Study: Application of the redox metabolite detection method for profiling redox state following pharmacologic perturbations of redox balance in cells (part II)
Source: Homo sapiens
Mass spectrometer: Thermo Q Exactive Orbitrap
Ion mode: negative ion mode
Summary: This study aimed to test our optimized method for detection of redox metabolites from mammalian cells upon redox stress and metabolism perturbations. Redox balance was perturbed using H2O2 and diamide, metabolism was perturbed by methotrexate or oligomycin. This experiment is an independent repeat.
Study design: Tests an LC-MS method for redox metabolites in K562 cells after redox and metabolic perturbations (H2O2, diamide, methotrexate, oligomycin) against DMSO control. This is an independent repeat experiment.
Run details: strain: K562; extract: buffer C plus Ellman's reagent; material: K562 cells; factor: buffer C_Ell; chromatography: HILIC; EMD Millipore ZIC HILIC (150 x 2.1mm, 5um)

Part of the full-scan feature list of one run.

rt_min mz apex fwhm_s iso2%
19.77 788.515 1.1e5 22 -
19.77 98.949 1.0e5 13 -
19.77 232.905 1.0e5 29 -
19.77 888.472 9.0e4 24 -
19.77 890.470 8.9e4 20 -
19.77 714.600 8.5e4 15 -
19.77 340.814 8.3e4 17 -
19.77 310.838 8.0e4 14 -
19.77 210.882 7.9e4 20 -
19.77 174.924 7.7e4 15 -
19.77 134.970 7.7e4 22 -
19.77 774.540 7.6e4 28 -
19.77 736.582 7.5e4 31 -
19.77 150.960 6.9e4 37 -
19.77 676.645 6.3e4 19 -
19.77 850.518 6.2e4 17 -
19.79 652.598 2.3e5 16 30
19.81 89.024 2.2e5 70 -
19.81 162.954 1.2e5 26 -
19.81 674.646 9.7e4 15 -
19.81 190.892 8.4e4 11 -
19.81 928.425 7.5e4 20 -
19.81 394.783 6.3e4 13 -
19.85 254.863 1.0e5 31 -
19.85 224.166 7.2e4 45 -
19.88 116.956 1.3e5 13 -
19.95 220.147 6.4e4 35 -
19.99 94.981 7.4e5 11 -
20.03 115.076 3.1e5 28 -
20.03 154.062 6.2e4 57 -
20.05 221.155 9.5e4 33 -
20.08 235.122 3.4e5 68 -
20.08 536.705 9.3e4 15 -
20.10 480.738 1.7e5 18 -
20.10 292.192 6.8e4 35 -
20.14 94.993 5.7e5 61 -
20.14 143.108 5.0e5 7 -
20.14 115.077 2.9e5 9 -
20.14 520.731 6.8e4 14 -
20.16 482.736 6.2e4 18 -
20.17 121.030 2.8e5 74 -
20.17 113.025 2.5e5 11 -
20.17 398.793 2.0e5 20 -
20.17 125.025 1.7e5 33 -
20.17 131.035 1.0e5 31 -
20.17 97.030 9.9e4 20 -
20.17 143.035 9.3e4 11 -
20.19 342.826 2.7e5 21 21
20.21 464.764 1.0e5 16 -
20.25 382.819 1.4e5 21 -
20.27 260.880 3.4e5 25 -
20.28 89.025 2.6e5 11 -
20.28 326.852 1.6e5 25 -
20.28 298.877 9.5e4 23 -
20.32 448.790 7.3e4 20 -
20.36 204.913 5.0e5 39 -
20.36 366.845 8.9e4 24 -
20.43 216.931 7.0e4 35 -
20.47 143.108 4.9e5 35 -
20.54 120.972 2.5e5 100 -
20.57 94.981 6.5e5 22 -
20.57 116.960 4.3e5 11 -
20.57 121.030 3.8e5 9 -
20.57 161.046 1.9e5 20 -
20.68 89.025 2.5e5 33 -
20.72 115.077 2.5e5 9 -
